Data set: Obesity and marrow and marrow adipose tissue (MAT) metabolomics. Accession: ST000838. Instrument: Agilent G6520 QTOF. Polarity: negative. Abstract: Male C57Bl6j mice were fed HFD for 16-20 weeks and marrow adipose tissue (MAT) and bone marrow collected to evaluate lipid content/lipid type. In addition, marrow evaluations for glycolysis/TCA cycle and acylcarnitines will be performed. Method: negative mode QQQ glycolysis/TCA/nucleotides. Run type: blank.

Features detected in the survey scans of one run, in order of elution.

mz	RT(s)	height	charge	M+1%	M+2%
250.0	515	3.6e2	-	-	-
209.9	517	5.1e2	-	-	-
176.0	517	3.6e2	-	-	-
289.9	517	2.6e2	-	-	-
134.9	518	5.1e2	-	-	-
194.9	518	4.5e2	-	-	-
171.1	519	4.1e2	-	-	-
585.3	522	3.8e2	-	-	-
303.2	523	3.6e2	-	-	-
346.9	525	3.2e2	-	-	-
197.8	526	3.5e2	-	-	-
257.2	526	3.2e2	-	-	-
130.1	527	5.3e2	-	-	-
187.1	529	3.1e2	-	-	-
330.9	530	4.9e2	-	-	-
171.1	530	3.6e2	-	-	-
277.1	531	5.2e2	-	-	-
280.2	531	3.9e2	-	-	-
134.9	532	4.8e2	-	-	-
250.0	532	4.5e2	-	-	-
154.9	532	4.5e2	-	-	-
489.3	532	3.0e2	-	-	-
169.0	533	3.2e2	-	-	-
285.2	536	2.7e2	-	-	-
329.1	538	4.0e2	-	-	-
470.3	540	2.9e2	-	-	-
346.9	542	2.7e2	-	-	-
171.1	545	5.5e2	-	-	-
261.1	551	5.7e2	-	-	-
280.2	551	5.4e2	-	-	-
336.9	551	2.9e2	-	-	-
129.0	554	4.5e2	-	-	-
141.0	555	5.3e2	-	-	-
59.0	562	4.7e2	-	-	-
209.9	563	4.5e2	-	-	-
489.3	563	3.2e2	-	-	-
134.9	566	4.6e2	-	-	-
250.0	566	3.3e2	-	-	-
316.1	568	4.5e2	-	-	-
154.9	571	5.7e2	-	-	-
171.1	571	4.6e2	-	-	-
330.9	571	4.0e2	-	-	-
194.9	571	3.0e2	-	-	-
176.0	573	4.2e2	-	-	-
285.2	573	3.0e2	-	-	-
92.9	576	4.9e2	-	-	-
347.0	577	3.0e2	-	-	-
197.8	578	4.1e2	-	-	-
461.3	578	3.4e2	-	-	-
980.0	579	5.0e2	-	-	-
336.9	579	3.8e2	-	-	-
503.3	579	3.5e2	-	-	-
169.0	580	3.8e2	-	-	-
366.9	580	3.3e2	-	-	-
331.1	580	2.9e2	-	-	-
250.0	581	3.4e2	-	-	-
285.3	582	3.8e2	-	-	-
194.9	583	4.8e2	-	-	-
388.1	588	5.3e2	-	-	-
257.2	589	3.0e2	-	-	-
470.3	590	4.1e2	-	-	-
268.8	591	5.3e2	-	-	-
336.9	594	4.7e2	-	-	-
331.0	595	4.0e2	-	-	-
197.8	595	3.6e2	-	-	-
134.9	602	3.9e2	-	-	-
266.8	604	3.9e2	-	-	-
171.1	606	4.8e2	-	-	-
331.0	606	3.1e2	-	-	-
366.9	607	3.6e2	-	-	-
503.3	607	3.3e2	-	-	-
489.3	608	3.6e2	-	-	-
346.9	608	3.4e2	-	-	-
268.9	609	5.4e2	-	-	-
303.2	609	4.5e2	-	-	-
250.0	609	3.5e2	-	-	-
290.0	609	2.5e2	-	-	-
154.9	610	3.4e2	-	-	-
461.3	614	4.6e2	-	-	-
285.2	614	3.6e2	-	-	-
388.1	614	3.3e2	-	-	-
501.3	615	4.9e2	-	-	-
130.1	616	5.5e2	-	-	-
261.1	616	5.5e2	-	-	-
486.3	617	5.2e2	-	-	-
169.0	617	3.1e2	-	-	-
141.0	618	4.4e2	-	-	-
316.1	619	3.7e2	-	-	-
257.2	619	3.6e2	-	-	-
194.9	619	3.5e2	-	-	-
197.8	619	3.3e2	-	-	-
503.3	619	3.2e2	-	-	-
331.0	620	3.9e2	-	-	-
366.9	621	4.0e2	-	-	-
326.0	622	3.1e2	-	-	-
134.9	625	5.2e2	-	-	-
288.1	627	3.4e2	-	-	-
346.9	628	4.0e2	-	-	-
336.9	628	3.4e2	-	-	-
326.0	629	4.3e2	-	-	-
316.1	629	4.1e2	-	-	-
171.1	629	3.4e2	-	-	-
250.0	631	4.4e2	-	-	-
461.3	632	5.1e2	-	-	-
141.0	632	3.8e2	-	-	-
276.1	632	3.2e2	-	-	-
329.1	633	5.0e2	-	-	-
154.9	633	4.3e2	-	-	-
157.1	633	2.7e2	-	-	-
209.9	634	3.9e2	-	-	-
515.3	634	3.7e2	-	-	-
503.3	634	3.3e2	-	-	-
303.2	637	4.2e2	-	-	-
280.2	637	3.2e2	-	-	-
268.9	638	5.6e2	-	-	-
268.8	638	5.0e2	-	-	-
311.3	640	3.5e2	-	-	-
346.9	642	3.5e2	-	-	-
956.0	642	3.4e2	-	-	-
331.0	645	4.6e2	-	-	-
171.1	646	4.6e2	-	-	-
488.3	649	3.7e2	-	-	-
336.9	649	3.7e2	-	-	-
285.3	650	2.8e2	-	-	-
503.3	651	4.1e2	-	-	-
141.0	652	5.0e2	-	-	-
152.9	652	4.4e2	-	-	-
331.1	652	4.3e2	-	-	-
171.1	652	3.3e2	-	-	-
280.2	652	3.0e2	-	-	-
154.9	653	5.1e2	-	-	-
209.9	653	4.8e2	-	-	-
250.0	654	3.7e2	-	-	-
134.9	654	3.2e2	-	-	-
195.8	654	2.7e2	-	-	-
261.1	655	3.5e2	-	-	-
251.0	655	3.4e2	-	-	-
529.3	655	3.3e2	-	-	-
980.0	657	5.0e2	-	-	-
388.1	657	3.5e2	-	-	-
472.3	657	3.0e2	-	-	-
515.3	657	2.7e2	-	-	-
366.9	658	3.7e2	-	-	-
331.0	662	2.8e2	-	-	-
141.0	669	3.7e2	-	-	-
276.0	669	2.9e2	-	-	-
513.3	669	2.7e2	-	-	-
209.9	670	3.7e2	-	-	-
329.1	670	3.6e2	-	-	-
270.8	670	3.1e2	-	-	-
472.2	671	4.1e2	-	-	-
488.3	672	3.2e2	-	-	-
197.8	673	4.9e2	-	-	-
268.9	674	4.2e2	-	-	-
366.9	674	3.7e2	-	-	-
270.8	674	3.3e2	-	-	-
194.9	676	4.3e2	-	-	-
250.0	677	3.8e2	-	-	-
209.9	678	4.7e2	-	-	-
331.0	678	4.7e2	-	-	-
515.3	679	3.3e2	-	-	-
388.1	682	3.0e2	-	-	-
486.2	684	3.5e2	-	-	-
347.1	687	2.6e2	-	-	-
250.0	688	3.3e2	-	-	-
370.9	689	2.6e2	-	-	-
134.9	691	4.3e2	-	-	-
336.9	692	4.3e2	-	-	-
112.1	693	4.9e2	-	-	-
488.3	693	3.4e2	-	-	-
130.1	695	4.5e2	-	-	-
261.1	695	3.2e2	-	-	-
461.3	696	5.6e2	-	-	-
268.8	696	3.4e2	-	-	-
503.3	697	4.4e2	-	-	-
529.3	699	3.7e2	-	-	-
317.1	699	3.2e2	-	-	-
280.2	700	2.7e2	-	-	-
312.9	701	4.3e2	-	-	-
276.0	702	4.2e2	-	-	-
195.8	702	2.6e2	-	-	-
366.9	703	4.2e2	-	-	-
268.9	703	3.8e2	-	-	-
248.0	706	3.9e2	-	-	-
269.2	716	5.3e2	-	-	-
130.1	717	3.3e2	-	-	-
112.1	718	4.4e2	-	-	-
303.2	718	2.9e2	-	-	-
980.0	722	3.4e2	-	-	-
197.8	723	4.9e2	-	-	-
276.0	723	3.3e2	-	-	-
250.0	724	4.9e2	-	-	-
326.0	724	3.0e2	-	-	-
370.9	724	2.9e2	-	-	-
501.3	724	2.8e2	-	-	-
268.9	725	4.0e2	-	-	-
194.9	726	2.4e2	-	-	-
164.8	731	3.2e2	-	-	-
154.9	738	4.7e2	-	-	-
134.9	738	3.5e2	-	-	-
268.9	740	5.6e2	-	-	-
502.3	744	3.1e2	-	-	-
268.9	746	4.6e2	-	-	-
257.2	746	2.6e2	-	-	-
154.9	748	4.5e2	-	-	-
472.2	749	3.9e2	-	-	-
248.0	749	3.8e2	-	-	-
956.0	749	2.7e2	-	-	-
241.2	752	4.9e2	-	-	-
197.8	752	4.6e2	-	-	-
268.9	752	4.0e2	-	-	-
501.3	753	4.4e2	-	-	-
513.3	754	4.8e2	-	-	-
515.3	754	4.1e2	-	-	-
331.1	754	3.8e2	-	-	-
347.1	754	3.1e2	-	-	-
195.8	755	5.0e2	-	-	-
134.9	755	4.7e2	-	-	-
209.9	757	4.3e2	-	-	-
348.9	757	3.1e2	-	-	-
207.1	758	5.1e2	-	-	-
529.3	758	4.5e2	-	-	-
444.2	758	4.4e2	-	-	-
129.0	758	4.3e2	-	-	-
517.3	758	3.6e2	-	-	-
194.9	759	5.0e2	-	-	-
326.0	759	3.9e2	-	-	-
486.3	759	3.9e2	-	-	-
303.2	760	4.3e2	-	-	-
336.9	760	4.2e2	-	-	-
171.1	760	3.3e2	-	-	-
488.3	761	4.2e2	-	-	-
980.0	763	3.8e2	-	-	-
268.9	764	4.5e2	-	-	-
331.0	770	2.9e2	-	-	-
282.3	771	5.6e2	-	-	-
463.3	771	2.6e2	-	-	-
227.2	772	5.0e2	-	-	-
130.1	775	4.9e2	-	-	-
303.2	777	4.4e2	-	-	-
171.1	777	4.3e2	-	-	-
980.0	779	4.2e2	-	-	-
956.0	782	5.0e2	-	-	-
280.2	784	3.5e2	-	-	-
444.2	784	3.1e2	-	-	-
346.9	789	4.4e2	-	-	-
472.3	790	3.1e2	-	-	-
339.0	791	3.6e2	-	-	-
370.9	792	3.6e2	-	-	-
154.9	792	3.2e2	-	-	-
282.3	801	3.3e2	-	-	-
489.3	801	3.0e2	-	-	-
461.3	803	3.9e2	-	-	-
310.9	825	5.6e2	-	-	-
175.0	829	4.8e2	-	-	-
162.8	831	4.5e2	-	-	-
327.0	838	3.8e2	-	-	-
175.0	839	5.0e2	-	-	-
279.2	842	5.1e2	-	-	-
233.9	842	4.7e2	-	-	-
461.3	845	2.9e2	-	-	-
210.9	849	4.6e2	-	-	-
162.8	849	4.3e2	-	-	-
210.9	863	4.2e2	-	-	-
175.0	866	3.8e2	-	-	-
279.2	876	5.1e2	-	-	-
162.8	879	4.2e2	-	-	-
489.3	882	3.3e2	-	-	-
234.9	886	3.5e2	-	-	-
175.0	902	3.0e2	-	-	-
175.0	912	3.4e2	-	-	-
306.1	913	3.6e2	-	-	-
279.2	915	5.7e2	-	-	-
247.0	922	3.8e2	-	-	-
210.9	923	4.5e2	-	-	-
366.9	923	3.8e2	-	-	-
463.3	923	2.9e2	-	-	-
370.9	924	4.0e2	-	-	-
258.9	937	2.9e2	-	-	-
501.3	955	3.3e2	-	-	-
470.3	955	3.1e2	-	-	-
312.9	960	4.4e2	-	-	-
463.3	960	4.0e2	-	-	-
268.9	967	4.3e2	-	-	-
327.0	967	3.4e2	-	-	-
348.9	981	2.7e2	-	-	-
197.8	983	4.0e2	-	-	-
175.0	985	4.9e2	-	-	-
327.0	989	3.4e2	-	-	-
515.3	990	3.7e2	-	-	-
501.3	990	3.6e2	-	-	-
470.3	991	3.6e2	-	-	-
444.2	992	3.6e2	-	-	-
530.3	993	3.1e2	-	-	-
258.9	994	2.8e2	-	-	-
154.9	997	3.7e2	-	-	-
513.3	998	3.3e2	-	-	-
463.3	999	4.1e2	-	-	-
279.2	1001	4.2e2	-	-	-
315.0	1002	5.5e2	-	-	-
462.3	1002	3.6e2	-	-	-
501.3	1007	3.4e2	-	-	-
258.9	1008	3.9e2	-	-	-
312.9	1019	5.0e2	-	-	-
515.3	1022	4.0e2	-	-	-
329.0	1023	5.3e2	-	-	-
462.3	1023	3.5e2	-	-	-
306.1	1023	2.9e2	-	-	-
268.9	1024	5.6e2	-	-	-
258.9	1025	4.3e2	-	-	-
154.9	1026	4.4e2	-	-	-
513.3	1026	3.7e2	-	-	-
309.1	1026	3.6e2	-	-	-
187.1	1033	4.4e2	-	-	-
289.9	1037	2.4e2	-	-	-
277.1	1040	4.4e2	-	-	-
529.3	1044	3.6e2	-	-	-
396.9	1045	3.6e2	-	-	-
504.3	1046	4.0e2	-	-	-
407.3	1046	3.5e2	-	-	-
472.2	1047	3.0e2	-	-	-
269.2	1048	4.7e2	-	-	-
294.9	1048	3.4e2	-	-	-
173.1	1048	2.9e2	-	-	-
112.1	1050	5.6e2	-	-	-
339.0	1050	3.4e2	-	-	-
282.3	1051	4.8e2	-	-	-
365.9	1052	4.6e2	-	-	-
517.3	1052	3.7e2	-	-	-
980.0	1052	3.4e2	-	-	-
289.9	1055	4.1e2	-	-	-
197.8	1062	3.5e2	-	-	-
345.1	1066	3.6e2	-	-	-
59.0	1067	4.3e2	-	-	-
175.0	1069	5.3e2	-	-	-
282.3	1070	5.1e2	-	-	-
250.0	1070	2.9e2	-	-	-
499.3	1072	2.8e2	-	-	-
130.1	1073	3.8e2	-	-	-
339.0	1073	2.8e2	-	-	-
173.1	1074	3.7e2	-	-	-
241.2	1075	3.7e2	-	-	-
272.9	1076	3.7e2	-	-	-
171.1	1077	4.0e2	-	-	-
426.9	1077	3.5e2	-	-	-
277.1	1078	5.1e2	-	-	-
270.9	1078	4.6e2	-	-	-
368.9	1078	3.0e2	-	-	-
306.1	1078	2.9e2	-	-	-
194.9	1079	4.6e2	-	-	-
303.2	1079	4.2e2	-	-	-
444.9	1080	4.3e2	-	-	-
171.1	1080	3.5e2	-	-	-
129.0	1084	4.5e2	-	-	-
241.2	1084	4.0e2	-	-	-
174.0	1084	3.0e2	-	-	-
412.8	1085	3.2e2	-	-	-
499.3	1087	4.2e2	-	-	-
345.1	1089	4.1e2	-	-	-
418.2	1093	3.8e2	-	-	-
516.3	1093	3.3e2	-	-	-
274.1	1094	3.1e2	-	-	-
464.3	1096	3.3e2	-	-	-
241.2	1096	2.9e2	-	-	-
637.3	1097	3.0e2	-	-	-
403.0	1098	3.4e2	-	-	-
306.1	1099	3.1e2	-	-	-
532.3	1101	4.2e2	-	-	-
980.0	1105	4.0e2	-	-	-
187.1	1106	5.6e2	-	-	-
277.1	1109	4.2e2	-	-	-
130.1	1110	5.2e2	-	-	-
388.1	1111	3.8e2	-	-	-
129.0	1111	3.1e2	-	-	-
194.9	1112	4.7e2	-	-	-
325.2	1112	4.5e2	-	-	-
341.0	1112	4.0e2	-	-	-
444.9	1112	3.9e2	-	-	-
514.3	1112	3.8e2	-	-	-
134.9	1112	2.9e2	-	-	-
471.3	1113	4.9e2	-	-	-
112.9	1113	4.5e2	-	-	-
313.9	1113	4.0e2	-	-	-
173.1	1113	3.8e2	-	-	-
155.9	1114	5.4e2	-	-	-
527.3	1114	4.8e2	-	-	-
272.9	1114	4.5e2	-	-	-
456.8	1114	3.9e2	-	-	-
347.9	1114	3.2e2	-	-	-
419.2	1115	5.5e2	-	-	-
241.2	1115	4.3e2	-	-	-
368.9	1115	4.2e2	-	-	-
475.3	1115	4.0e2	-	-	-
277.0	1115	3.7e2	-	-	-
519.3	1115	3.6e2	-	-	-
490.8	1116	5.4e2	-	-	-
306.1	1116	3.5e2	-	-	-
506.3	1116	3.3e2	-	-	-
227.2	1117	5.4e2	-	-	-
449.3	1117	4.8e2	-	-	-
